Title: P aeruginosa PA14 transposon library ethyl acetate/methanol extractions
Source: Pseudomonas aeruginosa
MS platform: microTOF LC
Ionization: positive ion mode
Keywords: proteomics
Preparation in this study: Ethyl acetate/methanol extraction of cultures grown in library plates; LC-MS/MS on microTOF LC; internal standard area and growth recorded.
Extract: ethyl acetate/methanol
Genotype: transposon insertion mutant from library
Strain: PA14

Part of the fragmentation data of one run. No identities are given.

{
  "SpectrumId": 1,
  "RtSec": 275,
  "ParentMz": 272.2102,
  "peak_mz": [159.069, 160.072, 172.078, 173.079, 175.063, 184.077, 185.083, 186.060, 187.063, 270.187],
  "I": [100, 11, 40, 10, 23, 37, 32, 18, 5, 56]
}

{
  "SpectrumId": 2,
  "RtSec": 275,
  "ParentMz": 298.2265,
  "peak_mz": [158.062, 159.069, 160.072, 172.078, 173.084, 184.076, 186.091, 198.092, 210.089, 296.204],
  "I": [8, 100, 11, 82, 18, 8, 9, 7, 10, 19]
}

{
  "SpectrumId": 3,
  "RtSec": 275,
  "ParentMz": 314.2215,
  "peak_mz": [158.062, 159.072, 162.059, 172.078, 175.066, 176.072, 184.076, 185.082, 188.068, 216.102],
  "I": [26, 100, 22, 66, 21, 24, 43, 23, 27, 30]
}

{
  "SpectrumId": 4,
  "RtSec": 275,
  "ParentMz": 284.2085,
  "peak_mz": [146.062, 159.069, 172.075, 174.055, 175.064, 184.078, 186.059, 188.073, 189.079, 202.089],
  "I": [19, 57, 35, 23, 100, 29, 88, 18, 13, 12]
}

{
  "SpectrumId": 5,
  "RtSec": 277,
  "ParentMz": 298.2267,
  "peak_mz": [158.060, 159.069, 160.073, 172.076, 173.082, 184.075, 198.088, 200.107, 210.094, 296.202],
  "I": [6, 100, 13, 99, 16, 12, 9, 6, 5, 16]
}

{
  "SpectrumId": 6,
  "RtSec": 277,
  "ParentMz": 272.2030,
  "peak_mz": [159.067, 172.075, 175.061, 184.074, 185.082, 186.059, 187.063, 188.075, 270.189, 272.200],
  "I": [39, 28, 29, 27, 21, 43, 12, 8, 16, 100]
}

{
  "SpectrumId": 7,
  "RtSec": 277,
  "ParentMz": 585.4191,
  "peak_mz": [272.204, 286.193, 288.201, 289.203, 296.201, 297.177, 298.218, 299.218, 310.182, 314.217],
  "I": [5, 4, 15, 14, 12, 4, 100, 17, 5, 7]
}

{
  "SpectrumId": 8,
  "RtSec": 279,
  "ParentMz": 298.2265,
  "peak_mz": [159.068, 160.074, 172.077, 173.083, 184.077, 186.091, 198.091, 199.102, 210.092, 296.204],
  "I": [77, 12, 100, 20, 8, 4, 11, 4, 7, 15]
}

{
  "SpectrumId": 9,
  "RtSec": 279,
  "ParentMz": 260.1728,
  "peak_mz": [146.060, 147.068, 162.051, 175.064, 176.062, 186.061, 188.070, 189.088, 202.085, 258.146],
  "I": [25, 14, 13, 100, 19, 22, 26, 11, 11, 16]
}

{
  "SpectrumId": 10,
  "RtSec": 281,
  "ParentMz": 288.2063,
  "peak_mz": [146.061, 147.068, 159.068, 172.077, 175.064, 176.067, 186.058, 188.070, 189.079, 286.185],
  "I": [13, 11, 6, 4, 100, 10, 21, 20, 5, 22]
}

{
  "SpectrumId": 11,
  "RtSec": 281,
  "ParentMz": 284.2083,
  "peak_mz": [146.060, 147.072, 159.067, 174.056, 175.063, 184.077, 185.083, 186.057, 188.070, 200.075],
  "I": [20, 10, 12, 19, 53, 15, 10, 100, 17, 12]
}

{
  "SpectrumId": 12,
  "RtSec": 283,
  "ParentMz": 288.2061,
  "peak_mz": [146.060, 147.068, 159.069, 175.064, 176.068, 186.056, 188.070, 189.077, 202.087, 286.185],
  "I": [18, 13, 6, 100, 14, 35, 25, 6, 7, 52]
}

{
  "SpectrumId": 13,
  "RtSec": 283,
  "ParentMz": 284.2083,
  "peak_mz": [146.061, 159.068, 172.078, 174.055, 175.063, 184.077, 185.082, 186.056, 188.072, 284.204],
  "I": [9, 8, 8, 11, 26, 17, 7, 100, 14, 27]
}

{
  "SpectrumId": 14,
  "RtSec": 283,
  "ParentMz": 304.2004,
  "peak_mz": [159.068, 160.077, 163.059, 175.067, 176.062, 183.912, 188.072, 202.082, 302.211, 304.201],
  "I": [42, 15, 10, 40, 20, 11, 11, 13, 100, 27]
}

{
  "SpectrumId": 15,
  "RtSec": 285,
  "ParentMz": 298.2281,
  "peak_mz": [158.061, 159.069, 160.074, 172.078, 173.082, 184.076, 185.083, 186.091, 198.093, 296.201],
  "I": [5, 80, 10, 100, 21, 8, 5, 6, 7, 11]
}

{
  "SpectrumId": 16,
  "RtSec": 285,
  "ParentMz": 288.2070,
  "peak_mz": [146.061, 147.068, 174.057, 175.064, 176.067, 186.056, 188.071, 189.078, 202.088, 286.186],
  "I": [14, 12, 4, 100, 12, 25, 24, 8, 5, 34]
}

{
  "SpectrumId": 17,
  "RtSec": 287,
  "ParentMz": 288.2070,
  "peak_mz": [146.061, 147.068, 174.055, 175.065, 176.068, 186.057, 188.071, 189.077, 202.087, 286.185],
  "I": [10, 14, 3, 100, 11, 15, 23, 6, 3, 24]
}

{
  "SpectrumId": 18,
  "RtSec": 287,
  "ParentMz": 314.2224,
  "peak_mz": [158.059, 159.068, 160.074, 162.056, 172.076, 174.058, 175.064, 184.076, 188.071, 198.090],
  "I": [30, 100, 30, 21, 83, 16, 36, 23, 19, 16]
}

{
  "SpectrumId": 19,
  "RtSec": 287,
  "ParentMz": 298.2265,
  "peak_mz": [146.059, 159.068, 160.074, 172.075, 173.083, 175.064, 184.076, 198.094, 210.093, 296.204],
  "I": [12, 79, 19, 100, 22, 14, 21, 11, 19, 38]
}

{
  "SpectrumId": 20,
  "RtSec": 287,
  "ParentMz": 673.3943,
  "peak_mz": [169.046, 211.138, 212.138, 315.109, 316.102, 372.210, 381.258, 382.260, 503.246, 527.315],
  "I": [20, 20, 22, 96, 29, 23, 100, 34, 49, 47]
}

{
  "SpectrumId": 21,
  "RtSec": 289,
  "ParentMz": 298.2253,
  "peak_mz": [159.069, 172.077, 173.083, 175.067, 176.069, 184.078, 185.082, 198.091, 210.092, 296.202],
  "I": [100, 87, 16, 25, 11, 25, 34, 23, 24, 37]
}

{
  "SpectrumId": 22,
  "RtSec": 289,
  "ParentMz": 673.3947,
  "peak_mz": [211.135, 315.105, 333.119, 357.199, 381.262, 382.268, 391.149, 503.242, 504.250, 527.316],
  "I": [25, 96, 14, 14, 100, 19, 10, 23, 10, 52]
}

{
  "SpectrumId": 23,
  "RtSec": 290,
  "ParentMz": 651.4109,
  "peak_mz": [95.084, 97.066, 135.118, 153.128, 171.063, 171.139, 189.149, 239.093, 275.118, 293.120],
  "I": [7, 14, 29, 100, 7, 90, 12, 12, 11, 10]
}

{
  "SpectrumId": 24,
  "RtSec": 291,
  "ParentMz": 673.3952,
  "peak_mz": [211.127, 315.107, 316.100, 333.118, 381.258, 382.260, 503.252, 504.234, 527.323, 529.320],
  "I": [45, 100, 18, 37, 92, 25, 80, 19, 72, 18]
}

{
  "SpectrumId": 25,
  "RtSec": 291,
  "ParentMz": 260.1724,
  "peak_mz": [146.060, 147.067, 172.964, 175.064, 176.062, 186.058, 187.061, 188.069, 202.022, 258.158],
  "I": [12, 16, 14, 100, 15, 46, 16, 28, 13, 18]
}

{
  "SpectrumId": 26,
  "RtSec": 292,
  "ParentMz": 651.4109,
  "peak_mz": [107.084, 111.042, 111.116, 135.118, 136.120, 147.063, 153.129, 171.140, 189.150, 293.119],
  "I": [8, 10, 10, 30, 13, 9, 100, 67, 13, 8]
}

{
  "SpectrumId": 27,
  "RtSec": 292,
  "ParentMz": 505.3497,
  "peak_mz": [95.085, 97.070, 101.061, 107.086, 111.109, 115.061, 135.115, 153.129, 171.142, 189.161],
  "I": [7, 6, 6, 12, 11, 7, 27, 100, 48, 9]
}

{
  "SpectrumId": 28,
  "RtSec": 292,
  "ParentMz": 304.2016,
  "peak_mz": [159.068, 160.067, 172.071, 174.055, 175.062, 188.075, 203.086, 275.131, 301.235, 302.214],
  "I": [25, 16, 21, 14, 35, 17, 12, 14, 31, 100]
}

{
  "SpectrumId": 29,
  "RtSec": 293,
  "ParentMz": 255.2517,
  "peak_mz": [130.158, 131.159, 156.135, 218.084, 242.161],
  "I": [100, 10, 32, 27, 21]
}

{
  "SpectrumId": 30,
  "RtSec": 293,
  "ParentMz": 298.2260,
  "peak_mz": [159.069, 160.071, 168.085, 172.076, 183.074, 184.078, 185.083, 198.087, 210.097, 296.202],
  "I": [100, 25, 14, 82, 11, 84, 72, 22, 15, 21]
}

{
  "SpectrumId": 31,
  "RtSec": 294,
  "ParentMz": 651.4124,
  "peak_mz": [111.111, 135.118, 153.127, 154.127, 171.139, 189.148, 201.081, 239.096, 275.113, 293.126],
  "I": [10, 20, 77, 11, 100, 12, 9, 13, 14, 16]
}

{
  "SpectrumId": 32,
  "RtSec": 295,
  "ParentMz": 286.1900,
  "peak_mz": [146.060, 147.068, 175.064, 176.070, 186.056, 187.059, 188.071, 200.073, 201.079, 202.088],
  "I": [10, 7, 43, 6, 100, 11, 23, 9, 5, 8]
}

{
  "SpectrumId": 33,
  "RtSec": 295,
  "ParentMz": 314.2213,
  "peak_mz": [146.062, 159.069, 172.075, 174.056, 175.063, 176.070, 184.080, 188.072, 198.094, 312.231],
  "I": [22, 53, 24, 14, 100, 18, 13, 46, 16, 70]
}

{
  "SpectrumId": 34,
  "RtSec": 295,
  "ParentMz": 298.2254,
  "peak_mz": [159.069, 168.085, 172.077, 173.082, 184.077, 185.085, 186.090, 198.090, 210.096, 296.203],
  "I": [71, 18, 81, 24, 100, 48, 24, 30, 27, 18]
}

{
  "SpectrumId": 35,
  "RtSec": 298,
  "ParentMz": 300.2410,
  "peak_mz": [159.069, 160.072, 168.079, 172.076, 173.081, 184.077, 185.082, 186.089, 198.094, 298.218],
  "I": [42, 10, 5, 36, 8, 27, 20, 12, 5, 100]
}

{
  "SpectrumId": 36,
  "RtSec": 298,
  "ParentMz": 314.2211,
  "peak_mz": [146.060, 159.070, 162.055, 172.075, 174.055, 175.063, 184.077, 188.072, 198.093, 312.229],
  "I": [34, 100, 32, 44, 39, 69, 35, 67, 34, 94]
}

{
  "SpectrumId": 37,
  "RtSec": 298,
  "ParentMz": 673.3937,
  "peak_mz": [169.045, 211.135, 315.105, 316.110, 333.114, 357.197, 381.263, 382.267, 503.250, 527.311],
  "I": [10, 30, 64, 19, 19, 30, 100, 33, 29, 18]
}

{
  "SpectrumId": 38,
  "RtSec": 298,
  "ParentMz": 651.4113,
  "peak_mz": [85.030, 135.119, 153.128, 154.129, 171.139, 172.142, 189.148, 239.092, 257.103, 275.118],
  "I": [6, 26, 100, 12, 78, 11, 10, 9, 8, 5]
}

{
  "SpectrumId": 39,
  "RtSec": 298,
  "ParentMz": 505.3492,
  "peak_mz": [81.069, 83.084, 85.030, 109.101, 111.083, 135.117, 153.128, 154.131, 171.139, 503.347],
  "I": [6, 10, 9, 8, 13, 13, 100, 9, 52, 6]
}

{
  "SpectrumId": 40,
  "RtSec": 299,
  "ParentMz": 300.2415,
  "peak_mz": [158.062, 159.069, 160.072, 168.082, 172.077, 173.084, 184.076, 185.083, 186.092, 298.218],
  "I": [4, 75, 10, 5, 57, 10, 42, 22, 12, 100]
}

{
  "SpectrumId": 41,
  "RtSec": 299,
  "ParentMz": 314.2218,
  "peak_mz": [146.059, 159.068, 160.076, 172.077, 173.083, 175.064, 184.078, 188.069, 189.077, 312.233],
  "I": [18, 96, 15, 44, 18, 74, 22, 54, 15, 100]
}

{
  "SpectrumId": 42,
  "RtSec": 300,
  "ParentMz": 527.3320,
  "peak_mz": [187.069, 188.058, 211.129, 212.134, 253.113, 357.186, 358.192, 363.240, 381.260, 382.260],
  "I": [12, 9, 59, 8, 9, 77, 23, 8, 100, 18]
}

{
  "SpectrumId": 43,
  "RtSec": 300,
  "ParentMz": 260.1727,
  "peak_mz": [133.053, 144.087, 146.060, 147.066, 175.063, 186.055, 188.066, 189.078, 190.091, 190.812],
  "I": [23, 32, 27, 23, 100, 93, 56, 54, 26, 25]
}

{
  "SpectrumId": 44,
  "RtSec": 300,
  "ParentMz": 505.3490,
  "peak_mz": [69.067, 109.102, 111.105, 125.131, 135.119, 136.116, 153.128, 154.135, 171.138, 172.138],
  "I": [6, 9, 7, 5, 54, 9, 100, 11, 38, 8]
}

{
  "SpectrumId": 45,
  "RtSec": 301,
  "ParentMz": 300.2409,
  "peak_mz": [130.063, 159.070, 160.073, 168.083, 172.076, 173.080, 184.078, 185.085, 186.091, 298.217],
  "I": [4, 65, 9, 3, 39, 5, 36, 20, 7, 100]
}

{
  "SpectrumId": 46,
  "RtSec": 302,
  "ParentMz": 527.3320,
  "peak_mz": [169.051, 187.051, 201.000, 211.134, 329.177, 357.190, 358.205, 381.264, 382.265, 444.232],
  "I": [8, 8, 5, 37, 7, 100, 6, 63, 14, 6]
}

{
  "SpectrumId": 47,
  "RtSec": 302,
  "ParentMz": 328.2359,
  "peak_mz": [158.062, 159.068, 162.056, 172.074, 188.073, 202.081, 212.110, 310.216, 326.246, 328.232],
  "I": [26, 71, 14, 58, 17, 17, 14, 20, 100, 44]
}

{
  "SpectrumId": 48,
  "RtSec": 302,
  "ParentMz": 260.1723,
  "peak_mz": [146.059, 147.071, 172.085, 175.064, 176.071, 186.070, 188.073, 202.095, 212.092, 258.137],
  "I": [18, 21, 9, 100, 15, 9, 21, 11, 10, 11]
}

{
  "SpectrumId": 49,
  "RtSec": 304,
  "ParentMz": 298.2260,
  "peak_mz": [159.069, 160.075, 168.081, 170.060, 172.077, 173.083, 184.077, 185.083, 186.090, 198.097],
  "I": [89, 11, 8, 5, 77, 12, 100, 77, 26, 9]
}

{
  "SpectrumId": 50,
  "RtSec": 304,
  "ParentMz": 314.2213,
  "peak_mz": [146.058, 159.068, 172.078, 174.056, 175.064, 176.071, 184.078, 186.089, 188.071, 312.223],
  "I": [25, 100, 31, 40, 100, 36, 25, 39, 63, 29]
}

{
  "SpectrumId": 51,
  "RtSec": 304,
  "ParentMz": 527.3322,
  "peak_mz": [169.049, 211.130, 293.135, 357.189, 358.196, 379.242, 381.261, 382.262, 383.273, 444.205],
  "I": [12, 100, 9, 96, 21, 13, 86, 47, 22, 9]
}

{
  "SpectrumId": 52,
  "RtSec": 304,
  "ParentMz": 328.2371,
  "peak_mz": [158.064, 159.069, 160.075, 172.075, 173.083, 184.078, 199.100, 200.106, 325.250, 326.249],
  "I": [9, 50, 6, 34, 10, 9, 6, 7, 6, 100]
}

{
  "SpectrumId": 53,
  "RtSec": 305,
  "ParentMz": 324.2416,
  "peak_mz": [146.060, 159.065, 160.077, 172.079, 173.083, 184.075, 198.092, 199.102, 212.107, 269.252],
  "I": [9, 58, 17, 100, 14, 48, 19, 9, 8, 8]
}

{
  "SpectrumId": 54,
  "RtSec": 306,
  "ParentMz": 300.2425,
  "peak_mz": [159.069, 160.072, 168.080, 172.077, 173.081, 184.076, 185.083, 186.090, 198.090, 298.218],
  "I": [64, 7, 5, 45, 12, 44, 20, 8, 3, 100]
}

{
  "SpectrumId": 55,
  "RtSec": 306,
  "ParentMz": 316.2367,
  "peak_mz": [146.062, 158.063, 159.069, 162.056, 172.078, 175.063, 176.070, 186.093, 188.073, 314.212],
  "I": [10, 11, 43, 12, 17, 34, 15, 17, 18, 100]
}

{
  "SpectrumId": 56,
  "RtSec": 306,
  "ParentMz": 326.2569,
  "peak_mz": [158.060, 159.068, 160.073, 172.075, 173.083, 184.079, 185.082, 186.090, 198.089, 324.232],
  "I": [8, 27, 7, 100, 14, 12, 11, 8, 23, 57]
}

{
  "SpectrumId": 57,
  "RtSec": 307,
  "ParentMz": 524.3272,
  "peak_mz": [153.127, 171.141, 174.055, 183.091, 211.134, 287.121, 300.238, 357.191, 379.242, 381.263],
  "I": [16, 18, 12, 11, 53, 21, 18, 64, 16, 100]
}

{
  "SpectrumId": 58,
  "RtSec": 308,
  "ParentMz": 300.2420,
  "peak_mz": [159.069, 160.069, 168.082, 172.075, 173.082, 184.078, 185.086, 186.089, 214.117, 298.219],
  "I": [100, 13, 6, 73, 32, 32, 13, 17, 8, 88]
}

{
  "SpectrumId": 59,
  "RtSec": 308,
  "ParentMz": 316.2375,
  "peak_mz": [147.072, 159.068, 162.058, 172.075, 175.065, 186.089, 188.071, 200.106, 298.217, 314.213],
  "I": [13, 100, 26, 30, 53, 39, 18, 20, 16, 93]
}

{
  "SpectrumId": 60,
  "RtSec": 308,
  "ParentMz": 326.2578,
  "peak_mz": [130.062, 159.069, 160.072, 172.078, 173.082, 183.072, 184.076, 185.087, 198.093, 324.233],
  "I": [7, 57, 15, 100, 35, 8, 27, 10, 46, 85]
}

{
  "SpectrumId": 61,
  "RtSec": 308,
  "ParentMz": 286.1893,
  "peak_mz": [146.062, 147.072, 174.057, 175.063, 176.069, 186.056, 187.058, 188.071, 200.068, 202.090],
  "I": [20, 20, 25, 90, 9, 100, 11, 39, 17, 13]
}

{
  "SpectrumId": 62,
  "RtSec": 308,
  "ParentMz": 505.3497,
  "peak_mz": [81.069, 95.085, 97.063, 107.090, 109.103, 135.117, 136.121, 153.129, 154.131, 171.139],
  "I": [5, 10, 9, 7, 6, 32, 6, 100, 16, 71]
}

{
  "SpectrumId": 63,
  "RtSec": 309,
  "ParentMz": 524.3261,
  "peak_mz": [137.119, 153.123, 171.135, 209.086, 211.131, 260.158, 331.216, 357.189, 381.263, 415.234],
  "I": [13, 18, 29, 22, 82, 14, 23, 68, 100, 20]
}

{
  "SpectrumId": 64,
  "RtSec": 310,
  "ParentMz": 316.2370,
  "peak_mz": [159.067, 160.073, 162.057, 172.076, 173.081, 175.064, 186.090, 188.071, 298.216, 314.215],
  "I": [100, 16, 27, 36, 14, 63, 42, 21, 17, 89]
}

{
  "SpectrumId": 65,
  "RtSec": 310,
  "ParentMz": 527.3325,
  "peak_mz": [169.046, 185.011, 187.055, 211.132, 245.108, 329.135, 357.187, 358.192, 381.259, 382.265],
  "I": [11, 9, 8, 100, 7, 8, 71, 36, 84, 15]
}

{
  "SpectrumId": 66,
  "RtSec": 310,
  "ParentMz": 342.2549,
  "peak_mz": [159.067, 160.071, 172.076, 175.066, 176.062, 184.080, 210.090, 214.092, 324.230, 340.229],
  "I": [47, 16, 100, 18, 15, 14, 17, 20, 19, 21]
}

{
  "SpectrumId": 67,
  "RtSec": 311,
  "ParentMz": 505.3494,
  "peak_mz": [93.069, 95.085, 97.066, 111.116, 135.118, 136.118, 153.128, 154.130, 171.140, 172.139],
  "I": [4, 4, 9, 13, 36, 4, 100, 13, 58, 5]
}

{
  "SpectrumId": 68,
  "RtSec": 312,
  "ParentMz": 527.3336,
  "peak_mz": [169.046, 187.061, 203.029, 211.131, 212.149, 357.189, 358.181, 359.182, 381.264, 382.269],
  "I": [21, 17, 12, 100, 8, 96, 29, 8, 99, 12]
}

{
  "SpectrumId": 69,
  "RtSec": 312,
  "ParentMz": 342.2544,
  "peak_mz": [158.063, 159.069, 160.080, 162.055, 172.078, 173.077, 184.080, 188.071, 198.092, 340.228],
  "I": [23, 100, 40, 29, 85, 21, 23, 40, 21, 96]
}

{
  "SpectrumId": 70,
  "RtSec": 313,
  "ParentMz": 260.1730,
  "peak_mz": [134.068, 146.060, 149.119, 160.182, 175.064, 176.066, 180.094, 186.044, 188.077, 239.796],
  "I": [20, 19, 17, 20, 100, 41, 18, 26, 18, 16]
}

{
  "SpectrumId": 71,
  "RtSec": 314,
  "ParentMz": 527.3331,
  "peak_mz": [85.030, 169.049, 187.058, 211.131, 212.133, 313.097, 357.192, 358.194, 381.263, 382.271],
  "I": [10, 10, 15, 82, 7, 8, 52, 11, 100, 18]
}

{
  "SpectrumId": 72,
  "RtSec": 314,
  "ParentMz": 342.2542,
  "peak_mz": [158.063, 159.067, 172.077, 176.065, 186.090, 196.080, 200.106, 301.131, 324.235, 340.229],
  "I": [29, 98, 100, 26, 37, 29, 39, 29, 36, 34]
}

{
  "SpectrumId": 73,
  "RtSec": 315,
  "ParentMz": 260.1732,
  "peak_mz": [118.075, 146.062, 147.065, 175.061, 176.076, 186.053, 188.070, 200.106, 257.309, 258.155],
  "I": [31, 100, 66, 96, 20, 28, 42, 22, 19, 19]
}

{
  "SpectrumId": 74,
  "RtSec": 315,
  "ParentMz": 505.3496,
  "peak_mz": [97.065, 107.084, 129.091, 135.118, 136.117, 153.128, 154.131, 171.139, 172.146, 189.145],
  "I": [3, 3, 3, 28, 5, 100, 9, 73, 3, 4]
}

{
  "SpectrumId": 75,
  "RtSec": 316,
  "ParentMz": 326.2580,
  "peak_mz": [159.068, 160.075, 172.077, 173.084, 184.079, 186.093, 198.094, 199.099, 200.108, 324.234],
  "I": [32, 9, 100, 27, 15, 8, 20, 6, 8, 47]
}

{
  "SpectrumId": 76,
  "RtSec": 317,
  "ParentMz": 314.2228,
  "peak_mz": [146.063, 174.056, 175.062, 176.074, 188.069, 221.109, 227.094, 245.104, 263.116, 312.215],
  "I": [33, 41, 100, 34, 53, 31, 50, 57, 48, 34]
}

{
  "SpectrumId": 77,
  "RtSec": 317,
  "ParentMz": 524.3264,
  "peak_mz": [153.128, 171.137, 187.056, 211.133, 245.108, 263.118, 287.114, 357.191, 381.266, 409.183],
  "I": [18, 11, 25, 43, 13, 11, 11, 87, 100, 10]
}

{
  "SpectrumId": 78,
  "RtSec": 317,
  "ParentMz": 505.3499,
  "peak_mz": [93.069, 97.065, 109.103, 135.117, 136.121, 153.129, 154.134, 171.140, 172.144, 189.153],
  "I": [5, 4, 4, 21, 4, 100, 7, 51, 5, 3]
}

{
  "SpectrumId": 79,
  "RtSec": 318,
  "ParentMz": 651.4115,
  "peak_mz": [131.061, 135.109, 153.128, 154.130, 171.141, 199.161, 231.093, 293.136, 410.327, 468.191],
  "I": [11, 11, 100, 16, 87, 11, 12, 13, 14, 13]
}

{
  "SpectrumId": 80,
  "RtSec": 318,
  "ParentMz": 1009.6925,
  "peak_mz": [135.117, 153.128, 154.131, 171.140, 172.142, 189.150, 239.092, 293.123, 341.269, 359.280],
  "I": [9, 62, 5, 100, 13, 37, 6, 12, 16, 17]
}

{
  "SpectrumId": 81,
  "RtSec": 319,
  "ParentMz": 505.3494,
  "peak_mz": [93.068, 95.086, 97.063, 107.084, 111.115, 135.118, 153.129, 154.130, 171.139, 172.138],
  "I": [3, 6, 4, 3, 4, 29, 100, 10, 29, 2]
}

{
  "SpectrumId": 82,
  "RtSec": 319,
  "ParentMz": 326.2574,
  "peak_mz": [159.074, 172.074, 173.081, 180.043, 184.082, 186.097, 188.076, 198.090, 285.245, 324.234],
  "I": [42, 100, 35, 31, 27, 24, 30, 28, 20, 22]
}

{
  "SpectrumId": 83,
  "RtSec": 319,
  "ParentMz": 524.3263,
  "peak_mz": [93.069, 153.130, 187.060, 211.133, 227.089, 269.107, 305.138, 331.147, 357.191, 381.263],
  "I": [10, 11, 9, 38, 9, 9, 10, 10, 100, 96]
}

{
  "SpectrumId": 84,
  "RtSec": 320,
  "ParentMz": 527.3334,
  "peak_mz": [169.044, 187.057, 196.078, 211.130, 212.132, 229.139, 357.188, 358.193, 381.263, 382.264],
  "I": [10, 18, 7, 59, 8, 10, 100, 16, 97, 34]
}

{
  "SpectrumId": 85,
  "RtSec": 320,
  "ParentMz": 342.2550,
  "peak_mz": [159.069, 162.057, 172.075, 175.068, 176.066, 200.106, 216.102, 228.137, 324.233, 340.254],
  "I": [100, 19, 44, 23, 22, 42, 19, 45, 37, 19]
}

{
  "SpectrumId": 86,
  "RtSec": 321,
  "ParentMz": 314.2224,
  "peak_mz": [95.047, 174.058, 175.063, 186.054, 188.073, 190.065, 199.071, 202.093, 209.086, 312.226],
  "I": [12, 23, 100, 25, 44, 11, 11, 15, 11, 40]
}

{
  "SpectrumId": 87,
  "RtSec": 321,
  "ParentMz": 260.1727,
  "peak_mz": [146.060, 147.079, 162.051, 175.065, 176.074, 186.057, 188.069, 189.083, 202.086, 258.169],
  "I": [20, 25, 23, 100, 54, 24, 20, 21, 21, 21]
}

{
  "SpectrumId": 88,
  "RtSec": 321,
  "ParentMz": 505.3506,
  "peak_mz": [93.069, 107.089, 109.103, 111.083, 135.114, 153.126, 154.130, 171.137, 207.063, 291.142],
  "I": [7, 12, 5, 8, 25, 100, 7, 46, 5, 5]
}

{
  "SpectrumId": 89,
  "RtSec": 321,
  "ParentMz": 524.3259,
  "peak_mz": [153.128, 169.046, 191.024, 211.133, 301.134, 305.129, 357.193, 381.264, 382.002, 496.336],
  "I": [31, 38, 23, 69, 23, 29, 100, 81, 26, 26]
}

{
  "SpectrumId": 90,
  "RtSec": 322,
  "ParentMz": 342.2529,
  "peak_mz": [83.084, 116.048, 158.060, 159.067, 162.057, 172.081, 173.078, 200.113, 226.129, 324.235],
  "I": [30, 33, 27, 100, 43, 77, 37, 76, 28, 85]
}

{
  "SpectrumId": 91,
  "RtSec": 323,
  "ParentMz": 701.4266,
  "peak_mz": [211.131, 315.115, 316.112, 333.122, 409.292, 410.291, 422.933, 503.251, 555.347, 556.350],
  "I": [17, 31, 23, 18, 100, 13, 11, 17, 31, 10]
}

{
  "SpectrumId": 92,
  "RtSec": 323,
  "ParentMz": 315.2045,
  "peak_mz": [170.101, 174.053, 175.064, 176.065, 184.078, 186.058, 188.073, 200.071, 201.081, 312.237],
  "I": [28, 38, 100, 52, 26, 67, 45, 24, 35, 25]
}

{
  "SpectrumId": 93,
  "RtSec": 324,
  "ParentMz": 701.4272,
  "peak_mz": [211.126, 239.161, 315.107, 357.185, 409.291, 410.296, 503.243, 531.278, 555.344, 556.362],
  "I": [15, 11, 79, 18, 100, 22, 35, 19, 31, 11]
}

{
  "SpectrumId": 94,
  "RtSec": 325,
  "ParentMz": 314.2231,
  "peak_mz": [93.057, 146.060, 174.055, 175.061, 186.055, 188.070, 215.175, 245.146, 258.158, 272.208],
  "I": [16, 28, 26, 100, 33, 37, 14, 13, 18, 15]
}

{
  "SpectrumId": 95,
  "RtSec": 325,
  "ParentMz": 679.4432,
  "peak_mz": [135.116, 153.128, 154.130, 163.149, 171.138, 181.160, 182.164, 199.170, 200.174, 239.092],
  "I": [32, 100, 16, 73, 78, 82, 19, 92, 18, 25]
}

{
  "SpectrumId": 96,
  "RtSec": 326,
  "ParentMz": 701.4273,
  "peak_mz": [187.054, 211.131, 315.111, 316.112, 333.122, 357.184, 409.292, 410.303, 503.241, 555.348],
  "I": [12, 23, 87, 17, 14, 12, 100, 17, 32, 26]
}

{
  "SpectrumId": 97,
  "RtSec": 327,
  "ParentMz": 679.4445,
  "peak_mz": [135.117, 153.058, 153.128, 163.149, 171.140, 181.159, 199.172, 239.091, 275.118, 293.121],
  "I": [14, 13, 100, 62, 93, 86, 81, 17, 15, 17]
}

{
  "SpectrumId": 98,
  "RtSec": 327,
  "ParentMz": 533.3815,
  "peak_mz": [95.085, 107.088, 135.114, 137.131, 153.128, 161.133, 171.139, 172.143, 179.145, 181.158],
  "I": [41, 23, 73, 21, 100, 47, 80, 18, 34, 28]
}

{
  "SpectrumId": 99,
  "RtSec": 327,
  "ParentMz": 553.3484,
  "peak_mz": [73.026, 169.049, 187.062, 201.008, 211.129, 286.182, 357.186, 407.277, 408.282, 409.289],
  "I": [16, 20, 16, 16, 50, 14, 100, 86, 19, 28]
}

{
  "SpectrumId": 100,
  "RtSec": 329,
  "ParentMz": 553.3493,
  "peak_mz": [169.046, 187.061, 211.129, 212.135, 357.191, 358.199, 383.210, 407.275, 408.282, 409.294],
  "I": [12, 11, 43, 11, 96, 28, 28, 100, 10, 28]
}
